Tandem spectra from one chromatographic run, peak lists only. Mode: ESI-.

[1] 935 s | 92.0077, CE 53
strong (>30%): 59.8217 63.4130 64.4198 79.6529 89.1345

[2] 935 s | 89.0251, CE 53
strong (>30%): 89.0251
weak (<5%): 63.6089 79.5726 87.0095

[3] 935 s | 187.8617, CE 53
strong (>30%): 61.9884 141.8693 159.8799
medium (5-30%): 87.1230 91.9924 131.9679 168.0414

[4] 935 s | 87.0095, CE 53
strong (>30%): 54.9226 55.3681 77.9426

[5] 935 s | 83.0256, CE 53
strong (>30%): 50.0413 72.4340 75.5754 83.0256

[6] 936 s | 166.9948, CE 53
strong (>30%): 68.9871 68.9959 91.9926 117.8739

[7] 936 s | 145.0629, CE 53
strong (>30%): 57.6691 63.0102 67.9547 68.3746 68.5274 70.8737

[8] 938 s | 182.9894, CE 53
strong (>30%): 68.9958
medium (5-30%): 112.9871

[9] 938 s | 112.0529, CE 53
strong (>30%): 112.0532
weak (<5%): 60.0154 89.4982

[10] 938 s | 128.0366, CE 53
strong (>30%): 128.0369
medium (5-30%): 59.0488 91.9919 119.8688

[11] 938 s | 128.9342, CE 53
strong (>30%): 84.9436
medium (5-30%): 56.0023 64.4041 69.1623 76.2504 89.1584 125.6395

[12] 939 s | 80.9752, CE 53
strong (>30%): 58.4488 67.4682 70.1384 76.8169 77.9894 78.5412

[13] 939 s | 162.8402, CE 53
strong (>30%): 162.8402
medium (5-30%): 58.3316 61.9885 65.7409 91.9912 94.7190 95.3516

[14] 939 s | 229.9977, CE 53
strong (>30%): 68.9958 69.9990
medium (5-30%): 68.9924 112.9874 113.9906

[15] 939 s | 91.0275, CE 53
strong (>30%): 58.5209 59.2142 79.7538

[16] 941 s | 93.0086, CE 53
strong (>30%): 71.1249 79.7102 93.0100

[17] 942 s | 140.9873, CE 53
strong (>30%): 68.0978 73.5406 91.9920

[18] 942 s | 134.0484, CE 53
strong (>30%): 107.0379 134.0487
medium (5-30%): 82.8881 86.1088 120.8410

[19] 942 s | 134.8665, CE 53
strong (>30%): 65.0146 92.0263 134.8671
medium (5-30%): 55.0580 61.9832 66.0098 67.9439 89.0251

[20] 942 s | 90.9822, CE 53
strong (>30%): 52.7896 53.0585 77.0174

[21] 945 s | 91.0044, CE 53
strong (>30%): 61.5073 70.2785 80.2289

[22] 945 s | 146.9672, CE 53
strong (>30%): 61.9883

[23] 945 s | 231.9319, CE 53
strong (>30%): 99.9268
medium (5-30%): 51.6135 54.4656 91.9897 149.0047 158.2365

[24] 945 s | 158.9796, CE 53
strong (>30%): 91.9904 102.9900 130.9847
medium (5-30%): 55.0284 151.1255

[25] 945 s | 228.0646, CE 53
strong (>30%): 78.9593
medium (5-30%): 51.1914 65.7267 75.5416 91.9935 114.4382 174.2967

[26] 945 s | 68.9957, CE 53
strong (>30%): 51.6779 63.9925 63.9961 64.8589

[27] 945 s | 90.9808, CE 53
strong (>30%): 66.5467 72.9936

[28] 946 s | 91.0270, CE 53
strong (>30%): 58.4518 65.0654 71.6578 87.8566

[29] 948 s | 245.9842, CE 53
strong (>30%): 61.9883

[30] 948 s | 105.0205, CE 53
strong (>30%): 59.0138
medium (5-30%): 65.7223 69.7749

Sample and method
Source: Mus musculus
Acquired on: Thermo Q Exactive Orbitrap
Study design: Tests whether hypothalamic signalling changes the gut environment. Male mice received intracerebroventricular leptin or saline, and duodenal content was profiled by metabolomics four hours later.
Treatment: intracerebroventricular leptin
Time: 4 h after injection
Dose: 3 µg per mouse
Material: duodenum intestinal content
Sample: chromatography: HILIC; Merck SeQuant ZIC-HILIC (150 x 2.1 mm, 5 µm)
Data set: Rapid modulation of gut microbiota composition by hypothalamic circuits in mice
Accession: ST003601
